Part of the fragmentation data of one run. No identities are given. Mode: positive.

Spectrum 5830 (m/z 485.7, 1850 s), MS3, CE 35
[366.0,7%]
[373.0,19%]
[379.3,1%]
[408.9,29%]
[409.6,19%]
[415.0,100%]
[443.0,24%]
[453.8,3%]
[464.4,9%]
[465.2,2%]
[470.7,7%]

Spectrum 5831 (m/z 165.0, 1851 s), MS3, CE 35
[57.0,1%]
[69.0,4%]
[110.8,2%]
[128.9,18%]
[146.9,100%]

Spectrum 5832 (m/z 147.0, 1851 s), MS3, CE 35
[68.9,100%]

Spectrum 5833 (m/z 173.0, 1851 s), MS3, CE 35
[85.0,100%]
[103.8,2%]
[154.7,5%]

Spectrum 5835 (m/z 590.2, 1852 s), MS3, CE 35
[231.3,4%]
[241.2,4%]
[258.0,19%]
[313.1,11%]
[332.3,4%]
[348.8,7%]
[370.0,6%]
[374.1,11%]
[413.1,7%]
[424.3,8%]
[425.8,18%]
[442.1,20%]
[443.2,17%]
[460.1,21%]
[461.1,29%]
[462.2,26%]
[513.2,8%]
[527.3,7%]
[536.2,27%]
[537.3,9%]
[554.4,21%]
[572.3,100%]

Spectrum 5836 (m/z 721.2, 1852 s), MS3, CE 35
[216.1,6%]
[227.2,18%]
[424.4,28%]
[512.8,7%]
[553.3,6%]
[554.4,11%]
[571.7,52%]
[589.4,7%]
[590.2,10%]
[592.2,11%]
[610.2,21%]
[685.0,8%]
[686.1,40%]
[692.9,24%]
[703.2,100%]
[704.3,10%]

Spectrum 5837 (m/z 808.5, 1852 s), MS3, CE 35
[338.4,5%]
[364.0,22%]
[429.2,10%]
[521.4,19%]
[733.6,40%]
[742.9,18%]
[764.9,49%]
[771.1,48%]
[787.2,100%]

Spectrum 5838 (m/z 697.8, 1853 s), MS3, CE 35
[550.8,100%]

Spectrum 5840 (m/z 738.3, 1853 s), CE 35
[461.1,9%]
[496.4,8%]
[589.2,22%]
[590.3,100%]
[610.2,27%]
[635.3,9%]
[653.0,11%]
[656.7,10%]
[660.5,12%]
[673.8,10%]
[685.1,15%]
[687.2,10%]
[688.5,29%]
[690.9,22%]
[703.4,10%]
[705.5,12%]
[706.3,8%]
[715.7,15%]
[721.3,39%]
[722.2,8%]
[725.7,18%]
[728.5,12%]

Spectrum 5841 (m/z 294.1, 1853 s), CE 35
[132.0,6%]
[184.9,4%]
[203.1,9%]
[205.2,1%]
[213.2,1%]
[219.0,7%]
[226.1,1%]
[231.0,100%]
[232.0,6%]
[237.3,9%]
[249.1,2%]
[264.3,2%]
[276.2,9%]
[276.9,10%]
[282.1,1%]
[285.2,62%]

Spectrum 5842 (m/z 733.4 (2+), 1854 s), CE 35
[272.4,15%]
[339.4,21%]
[365.1,18%]
[367.2,18%]
[496.6,21%]
[600.4,15%]
[637.5,15%]
[643.2,15%]
[712.9,19%]
[714.8,26%]
[719.2,21%]
[723.3,28%]
[819.3,20%]
[900.7,25%]
[948.2,18%]
[985.6,76%]
[986.7,44%]
[1015.7,24%]
[1099.7,100%]
[1100.6,26%]
[1142.8,18%]
[1194.5,19%]

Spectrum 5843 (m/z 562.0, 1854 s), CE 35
[326.1,9%]
[415.6,8%]
[425.0,7%]
[447.8,25%]
[459.7,6%]
[480.7,11%]
[485.8,28%]
[491.3,7%]
[499.9,8%]
[504.7,12%]
[505.4,14%]
[509.3,19%]
[509.9,11%]
[514.4,15%]
[518.0,15%]
[538.2,7%]
[541.6,6%]
[548.0,10%]
[549.2,13%]
[550.3,100%]
[552.3,16%]
[554.0,6%]

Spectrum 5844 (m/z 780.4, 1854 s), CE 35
[419.3,6%]
[437.4,100%]
[634.3,7%]
[657.5,5%]
[665.1,9%]
[675.2,10%]
[679.8,6%]
[694.5,8%]
[698.0,7%]
[710.7,6%]
[718.5,10%]
[728.6,7%]
[737.5,16%]
[742.2,4%]
[743.8,5%]
[744.6,5%]
[745.4,6%]
[746.9,12%]
[748.8,9%]
[762.5,22%]
[764.2,8%]
[769.1,9%]

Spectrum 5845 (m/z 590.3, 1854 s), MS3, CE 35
[239.9,14%]
[312.9,50%]
[313.8,7%]
[350.2,14%]
[355.4,4%]
[357.3,10%]
[373.3,5%]
[374.3,30%]
[391.3,20%]
[415.1,17%]
[425.3,6%]
[461.4,19%]
[554.4,42%]
[555.0,14%]
[572.4,100%]
[573.2,23%]

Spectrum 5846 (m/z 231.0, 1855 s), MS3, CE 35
[185.1,27%]
[195.9,2%]
[203.0,100%]
[213.2,6%]
[214.1,2%]

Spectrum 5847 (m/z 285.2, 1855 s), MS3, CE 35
[74.3,7%]
[132.0,79%]
[213.1,22%]
[226.5,14%]
[260.4,31%]
[262.8,62%]
[264.2,15%]
[276.1,37%]
[276.7,100%]

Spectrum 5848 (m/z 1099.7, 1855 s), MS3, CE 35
[599.5,11%]
[604.5,8%]
[684.5,14%]
[759.5,63%]
[903.3,8%]
[985.8,28%]
[1064.5,58%]
[1081.5,28%]
[1082.4,100%]

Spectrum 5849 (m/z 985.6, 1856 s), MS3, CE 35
[314.2,11%]
[325.4,6%]
[366.1,9%]
[439.4,12%]
[491.6,6%]
[584.0,6%]
[586.3,10%]
[673.5,8%]
[696.4,10%]
[697.5,8%]
[741.6,21%]
[759.5,100%]
[760.3,8%]
[793.6,11%]
[811.8,14%]
[870.5,7%]
[889.7,7%]
[925.3,7%]
[949.5,24%]
[951.5,12%]
[955.7,20%]
[967.5,33%]

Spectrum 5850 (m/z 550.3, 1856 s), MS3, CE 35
[280.2,59%]
[281.3,38%]
[308.3,14%]
[309.1,17%]
[327.1,49%]
[361.3,11%]
[397.6,32%]
[403.8,8%]
[441.1,20%]
[489.8,100%]
[490.4,51%]
[501.2,18%]
[518.3,16%]
[534.3,77%]

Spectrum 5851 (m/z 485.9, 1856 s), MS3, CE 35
[313.0,18%]
[386.4,31%]
[453.5,100%]

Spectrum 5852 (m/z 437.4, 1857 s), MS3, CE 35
[156.2,16%]
[195.3,3%]
[225.2,100%]
[235.0,17%]
[243.1,72%]
[332.3,31%]
[340.2,20%]
[419.4,76%]
[428.5,10%]

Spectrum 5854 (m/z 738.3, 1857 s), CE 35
[443.3,6%]
[461.1,6%]
[545.5,5%]
[552.6,7%]
[572.1,13%]
[589.3,30%]
[590.2,100%]
[610.1,25%]
[628.8,6%]
[668.8,7%]
[696.0,7%]
[696.9,6%]
[703.3,6%]
[704.4,9%]
[706.0,6%]
[706.9,5%]
[710.1,6%]
[712.5,8%]
[714.5,18%]
[716.0,6%]
[721.1,30%]
[721.9,15%]

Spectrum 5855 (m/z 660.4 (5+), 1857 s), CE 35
[614.8,30%]
[640.3,16%]
[641.2,45%]
[644.6,17%]
[647.0,16%]
[768.1,29%]
[780.1,21%]
[795.3,18%]
[965.1,17%]
[1862.0,55%]
[1920.6,26%]
[1952.6,78%]
[1955.6,31%]
[1957.4,50%]
[1958.8,16%]
[1968.4,24%]
[1976.5,18%]
[1978.6,100%]
[1981.9,16%]
[1986.2,16%]
[1988.5,33%]
[1992.6,76%]

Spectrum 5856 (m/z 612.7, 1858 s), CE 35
[442.5,8%]
[444.2,17%]
[500.1,11%]
[514.8,20%]
[518.0,15%]
[531.1,27%]
[536.8,12%]
[550.0,9%]
[553.6,17%]
[559.6,12%]
[562.7,20%]
[566.9,9%]
[568.5,16%]
[569.1,100%]
[575.4,14%]
[581.5,11%]
[587.3,11%]
[593.1,12%]
[597.1,24%]
[599.9,28%]
[600.7,19%]
[602.3,7%]

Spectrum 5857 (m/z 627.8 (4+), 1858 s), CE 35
[585.7,100%]
[689.4,3%]
[724.0,4%]
[760.9,8%]
[780.5,15%]
[1903.0,3%]
[1911.8,4%]
[1924.2,3%]
[1928.1,3%]
[1932.1,7%]
[1940.6,5%]
[1947.1,18%]
[1948.9,6%]
[1950.6,3%]
[1954.4,7%]
[1961.0,6%]
[1964.3,3%]
[1967.2,7%]
[1971.3,7%]
[1980.0,11%]
[1987.3,10%]
[1993.2,6%]

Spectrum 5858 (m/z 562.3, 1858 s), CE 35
[227.0,7%]
[298.9,7%]
[326.1,18%]
[344.0,10%]
[358.3,11%]
[447.9,22%]
[448.6,5%]
[476.7,5%]
[486.6,6%]
[490.3,8%]
[500.5,17%]
[502.4,7%]
[509.3,41%]
[510.2,5%]
[514.4,21%]
[525.3,9%]
[541.6,16%]
[543.7,6%]
[544.4,7%]
[550.1,100%]
[551.0,14%]
[553.1,7%]

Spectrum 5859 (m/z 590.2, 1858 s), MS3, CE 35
[240.2,13%]
[259.3,4%]
[314.4,13%]
[331.1,5%]
[331.8,4%]
[373.3,5%]
[374.1,19%]
[407.3,4%]
[416.2,10%]
[424.4,15%]
[425.3,15%]
[444.2,5%]
[460.7,41%]
[461.4,16%]
[462.2,5%]
[508.3,4%]
[526.4,5%]
[554.2,9%]
[555.2,13%]
[571.4,11%]
[572.2,100%]
[573.5,11%]

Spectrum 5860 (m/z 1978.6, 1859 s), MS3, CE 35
[1727.6,6%]
[1780.5,16%]
[1902.3,13%]
[1911.6,66%]
[1913.1,12%]
[1918.1,9%]
[1919.8,7%]
[1930.4,22%]
[1934.4,11%]
[1938.2,6%]
[1940.2,51%]
[1945.2,42%]
[1947.8,8%]
[1955.4,13%]
[1957.2,19%]
[1964.1,10%]
[1965.4,12%]
[1966.5,100%]
[1968.5,10%]
[1969.5,29%]
[1972.0,18%]
[1973.9,35%]

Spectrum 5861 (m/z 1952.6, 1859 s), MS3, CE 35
[1788.0,18%]
[1822.7,37%]
[1853.9,12%]
[1873.4,11%]
[1874.6,23%]
[1878.8,7%]
[1890.9,64%]
[1892.9,12%]
[1901.5,11%]
[1913.0,6%]
[1914.6,9%]
[1921.0,12%]
[1925.9,18%]
[1926.7,10%]
[1933.7,100%]
[1935.9,9%]
[1940.0,20%]
[1942.0,12%]
[1944.1,13%]
[1947.9,16%]
[1949.1,19%]
[1950.2,7%]

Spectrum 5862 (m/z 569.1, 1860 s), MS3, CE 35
[210.9,7%]
[313.1,7%]
[397.3,35%]
[468.3,9%]
[499.2,31%]
[525.7,37%]
[531.0,100%]
[553.7,6%]
[557.0,33%]

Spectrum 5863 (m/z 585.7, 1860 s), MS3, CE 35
[429.8,2%]
[433.9,1%]
[472.5,1%]
[493.1,2%]
[502.6,1%]
[518.8,4%]
[520.5,1%]
[543.1,100%]
[544.2,2%]
[546.5,1%]
[548.3,3%]

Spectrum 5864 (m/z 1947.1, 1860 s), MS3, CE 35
[1765.2,6%]
[1847.4,7%]
[1848.8,11%]
[1859.0,6%]
[1871.2,6%]
[1878.0,11%]
[1881.3,14%]
[1883.8,73%]
[1895.3,11%]
[1897.3,18%]
[1899.4,7%]
[1901.0,8%]
[1907.2,11%]
[1918.2,15%]
[1923.3,6%]
[1930.5,8%]
[1931.8,100%]
[1932.6,29%]
[1934.1,8%]
[1938.3,11%]
[1942.1,15%]
[1943.9,14%]

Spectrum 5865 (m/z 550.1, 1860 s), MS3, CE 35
[205.9,5%]
[280.1,55%]
[308.4,12%]
[386.3,28%]
[427.9,22%]
[490.0,100%]
[500.4,13%]
[534.8,16%]

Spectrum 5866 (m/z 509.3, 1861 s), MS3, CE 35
[314.3,9%]
[393.4,2%]
[459.6,8%]
[468.7,5%]
[492.1,4%]
[498.2,1%]
[500.3,100%]
[501.9,7%]

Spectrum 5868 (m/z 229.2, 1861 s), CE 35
[70.0,4%]
[86.0,3%]
[115.9,100%]
[183.0,1%]
[211.1,2%]
[219.9,1%]

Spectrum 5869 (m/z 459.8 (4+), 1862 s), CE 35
[418.4,1%]
[420.1,1%]
[441.2,2%]
[442.0,1%]
[492.2,1%]
[525.8,2%]
[531.2,9%]
[542.9,1%]
[559.5,4%]
[563.0,12%]
[568.9,100%]
[570.0,2%]
[607.4,3%]
[640.7,1%]
[748.2,1%]
[796.4,2%]

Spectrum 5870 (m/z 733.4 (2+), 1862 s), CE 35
[268.0,8%]
[339.3,8%]
[416.2,9%]
[436.3,8%]
[464.3,9%]
[481.2,12%]
[632.6,15%]
[672.2,9%]
[707.0,8%]
[710.1,7%]
[714.3,10%]
[715.6,11%]
[716.9,14%]
[759.6,9%]
[788.4,10%]
[862.5,9%]
[870.4,10%]
[985.5,100%]
[986.7,42%]
[1099.6,59%]
[1100.6,16%]
[1198.7,8%]

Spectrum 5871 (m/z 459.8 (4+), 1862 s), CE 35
[396.4,2%]
[441.3,3%]
[442.2,1%]
[447.4,2%]
[451.0,4%]
[453.2,1%]
[471.3,1%]
[525.0,2%]
[531.2,8%]
[539.1,2%]
[541.5,1%]
[545.8,2%]
[555.4,3%]
[559.5,2%]
[562.9,13%]
[568.8,100%]
[569.8,4%]
[570.9,1%]
[607.0,2%]
[747.5,2%]
[1833.4,3%]
[1837.3,3%]

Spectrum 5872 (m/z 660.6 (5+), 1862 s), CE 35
[614.6,17%]
[640.6,17%]
[780.2,19%]
[1908.1,48%]
[1937.9,14%]
[1944.8,13%]
[1951.7,17%]
[1963.0,65%]
[1964.8,19%]
[1965.7,16%]
[1971.8,16%]
[1972.7,39%]
[1978.7,32%]
[1983.5,92%]
[1985.8,58%]
[1987.0,24%]
[1989.4,17%]
[1992.5,20%]
[1993.9,71%]
[1995.8,43%]
[1997.6,34%]
[1999.3,100%]

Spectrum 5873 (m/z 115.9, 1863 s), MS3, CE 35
[69.9,100%]

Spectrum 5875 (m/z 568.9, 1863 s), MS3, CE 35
[210.9,2%]
[460.3,1%]
[493.2,2%]
[498.9,1%]
[525.3,6%]
[531.2,100%]
[531.9,8%]
[535.7,4%]
[538.7,2%]
[551.8,1%]
[554.0,2%]
[557.1,3%]
[558.4,1%]
[559.5,12%]
[560.2,6%]

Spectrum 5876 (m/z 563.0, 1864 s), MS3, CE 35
[181.1,12%]
[183.1,10%]
[294.2,19%]
[493.1,35%]
[516.2,21%]
[525.1,100%]
[548.6,10%]
[553.8,27%]

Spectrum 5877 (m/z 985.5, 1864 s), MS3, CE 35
[304.0,8%]
[484.5,8%]
[488.4,13%]
[617.4,10%]
[625.6,5%]
[652.2,6%]
[678.6,9%]
[689.4,9%]
[696.4,16%]
[697.4,6%]
[714.3,7%]
[759.4,100%]
[786.9,6%]
[856.6,6%]
[888.8,11%]
[891.7,11%]
[907.6,22%]
[949.2,8%]
[955.4,8%]
[956.7,12%]
[967.7,72%]
[968.8,27%]

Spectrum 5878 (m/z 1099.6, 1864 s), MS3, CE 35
[470.3,4%]
[759.5,37%]
[810.7,5%]
[828.4,4%]
[888.5,24%]
[938.2,8%]
[1039.5,12%]
[1063.3,7%]
[1064.0,10%]
[1081.7,31%]
[1082.5,100%]
[1086.6,4%]

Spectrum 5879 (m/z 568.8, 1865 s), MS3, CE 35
[210.9,5%]
[468.3,2%]
[478.8,5%]
[488.4,5%]
[498.8,21%]
[525.6,1%]
[527.6,2%]
[531.2,100%]
[531.8,4%]
[535.9,4%]
[540.1,2%]
[554.1,8%]
[557.0,5%]
[559.6,21%]

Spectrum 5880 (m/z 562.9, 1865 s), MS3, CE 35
[201.9,29%]
[329.0,6%]
[519.4,46%]
[525.1,60%]
[553.6,100%]

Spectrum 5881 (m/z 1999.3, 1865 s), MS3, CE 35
[1797.7,7%]
[1870.0,7%]
[1880.1,11%]
[1900.9,10%]
[1909.1,7%]
[1933.5,8%]
[1935.3,8%]
[1945.8,8%]
[1954.0,14%]
[1956.8,34%]
[1963.6,26%]
[1964.5,14%]
[1965.5,36%]
[1966.1,14%]
[1977.5,37%]
[1979.2,19%]
[1981.5,20%]
[1988.5,23%]
[1990.4,8%]
[1993.2,8%]
[1994.3,100%]
[1997.6,47%]

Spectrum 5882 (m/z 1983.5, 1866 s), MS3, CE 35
[1892.4,27%]
[1895.3,13%]
[1916.1,40%]
[1920.8,11%]
[1921.9,17%]
[1927.7,18%]
[1931.7,39%]
[1935.3,13%]
[1937.1,14%]
[1943.8,33%]
[1945.2,36%]
[1950.0,8%]
[1955.7,11%]
[1958.0,10%]
[1961.8,28%]
[1970.3,8%]
[1971.3,62%]
[1973.8,15%]
[1976.8,14%]
[1978.2,100%]
[1979.4,10%]
[1981.2,9%]

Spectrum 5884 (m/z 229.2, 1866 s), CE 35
[69.9,3%]
[86.0,3%]
[115.9,100%]
[183.2,2%]
[212.2,1%]

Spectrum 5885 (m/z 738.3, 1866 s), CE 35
[313.4,2%]
[314.3,4%]
[424.1,5%]
[442.2,11%]
[454.3,2%]
[460.3,14%]
[561.3,3%]
[571.2,5%]
[589.2,100%]
[589.8,2%]
[609.3,18%]
[663.4,2%]
[668.1,3%]
[680.9,2%]
[684.7,3%]
[686.6,2%]
[690.1,3%]
[702.5,5%]
[706.2,6%]
[717.2,3%]
[720.3,30%]
[721.2,7%]

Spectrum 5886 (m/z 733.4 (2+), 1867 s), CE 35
[365.0,14%]
[436.2,11%]
[464.3,27%]
[632.5,11%]
[689.8,13%]
[695.9,10%]
[699.5,14%]
[700.2,12%]
[712.0,14%]
[724.4,10%]
[759.0,17%]
[781.2,15%]
[787.2,25%]
[805.3,21%]
[815.0,11%]
[840.3,20%]
[985.5,100%]
[986.5,19%]
[988.1,13%]
[1099.4,27%]
[1100.7,18%]
[1198.7,14%]

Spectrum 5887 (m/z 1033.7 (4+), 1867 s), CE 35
[927.7,36%]
[994.7,39%]
[1236.3,54%]
[1236.9,47%]
[1255.4,51%]
[1887.9,23%]
[1903.2,24%]
[1930.9,30%]
[1941.2,35%]
[1962.2,38%]
[1962.9,58%]
[1965.7,27%]
[1966.3,32%]
[1967.2,41%]
[1971.2,25%]
[1973.7,28%]
[1985.9,34%]
[1988.0,27%]
[1993.5,40%]
[1996.2,100%]
[1997.0,22%]
[1997.8,53%]

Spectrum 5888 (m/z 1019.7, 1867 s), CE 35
[370.3,4%]
[619.8,3%]
[653.0,6%]
[716.2,4%]
[849.6,11%]
[850.6,3%]
[869.5,4%]
[913.4,100%]
[915.4,3%]
[917.2,3%]
[924.1,5%]
[927.7,22%]
[932.7,5%]
[934.4,14%]
[935.2,6%]
[966.4,4%]
[971.7,10%]
[980.2,70%]
[981.1,3%]
[989.3,6%]
[991.2,10%]
[997.8,8%]

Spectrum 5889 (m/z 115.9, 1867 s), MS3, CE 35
[69.9,100%]

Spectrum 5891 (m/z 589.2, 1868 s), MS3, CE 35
[241.1,4%]
[258.1,7%]
[294.9,4%]
[296.2,4%]
[313.4,9%]
[331.3,10%]
[332.0,6%]
[338.5,4%]
[349.3,6%]
[356.5,7%]
[373.4,5%]
[424.2,32%]
[432.1,5%]
[442.1,26%]
[443.2,5%]
[460.3,29%]
[526.1,3%]
[536.0,4%]
[553.4,43%]
[554.4,10%]
[571.2,100%]
[572.2,24%]

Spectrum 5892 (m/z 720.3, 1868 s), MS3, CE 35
[371.7,2%]
[389.4,4%]
[424.4,14%]
[442.0,18%]
[460.3,13%]
[483.3,7%]
[487.5,7%]
[500.9,3%]
[535.9,2%]
[543.4,3%]
[553.2,15%]
[554.4,8%]
[571.3,100%]
[573.2,6%]
[589.1,44%]
[591.1,24%]
[609.5,24%]
[649.6,2%]
[666.4,13%]
[684.3,7%]
[702.2,75%]
[703.4,29%]

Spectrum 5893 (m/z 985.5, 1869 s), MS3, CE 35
[366.0,9%]
[439.4,6%]
[482.2,17%]
[595.4,8%]
[603.6,13%]
[621.2,6%]
[696.6,10%]
[759.4,100%]
[760.6,11%]
[793.4,7%]
[808.1,14%]
[810.3,11%]
[811.7,8%]
[824.7,16%]
[829.5,25%]
[907.5,30%]
[925.3,22%]
[933.4,8%]
[940.9,8%]
[955.6,10%]
[967.6,40%]
[968.6,11%]

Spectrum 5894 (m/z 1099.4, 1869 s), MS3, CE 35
[570.5,7%]
[576.4,7%]
[609.5,8%]
[724.3,7%]
[729.4,19%]
[741.5,6%]
[888.6,26%]
[951.7,26%]
[968.4,11%]
[1052.7,7%]
[1069.5,7%]
[1081.7,11%]
[1082.6,100%]

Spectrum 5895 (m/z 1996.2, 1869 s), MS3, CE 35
[1869.8,8%]
[1878.6,31%]
[1893.1,23%]
[1920.1,7%]
[1929.0,11%]
[1937.9,26%]
[1941.7,11%]
[1943.4,11%]
[1953.0,23%]
[1954.2,11%]
[1955.6,10%]
[1961.1,13%]
[1968.4,8%]
[1970.8,21%]
[1973.0,11%]
[1975.8,10%]
[1978.8,24%]
[1983.0,37%]
[1984.6,32%]
[1991.9,100%]
[1993.8,20%]
[1996.5,67%]

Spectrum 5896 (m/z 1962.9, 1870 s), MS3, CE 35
[1829.5,14%]
[1846.1,21%]
[1849.7,9%]
[1866.8,8%]
[1877.6,36%]
[1879.9,10%]
[1901.6,11%]
[1903.8,14%]
[1915.1,97%]
[1918.7,11%]
[1921.1,47%]
[1923.5,100%]
[1926.2,11%]
[1926.9,16%]
[1931.6,28%]
[1938.9,8%]
[1940.3,32%]
[1941.7,35%]
[1949.8,30%]
[1951.1,9%]
[1952.9,64%]
[1961.2,12%]

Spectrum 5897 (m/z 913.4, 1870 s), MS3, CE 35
[327.1,6%]
[468.4,10%]
[493.5,35%]
[512.8,82%]
[564.3,18%]
[635.1,11%]
[646.3,16%]
[705.4,7%]
[723.6,6%]
[770.6,9%]
[809.7,6%]
[866.6,20%]
[884.6,68%]
[890.4,62%]
[902.4,100%]

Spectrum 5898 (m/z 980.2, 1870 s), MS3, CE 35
[393.3,3%]
[413.7,6%]
[514.8,14%]
[581.8,4%]
[681.2,7%]
[701.3,8%]
[767.0,26%]
[832.5,16%]
[906.4,13%]
[913.4,100%]
[925.2,4%]
[927.6,83%]
[931.6,18%]
[967.7,5%]

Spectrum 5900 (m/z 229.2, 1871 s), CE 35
[70.0,3%]
[86.0,3%]
[115.9,100%]
[183.1,2%]
[211.1,2%]

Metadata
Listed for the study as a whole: food metagenome, blank sample
Instrument: LTQ-FT (Thermo Fisher Scientific)
This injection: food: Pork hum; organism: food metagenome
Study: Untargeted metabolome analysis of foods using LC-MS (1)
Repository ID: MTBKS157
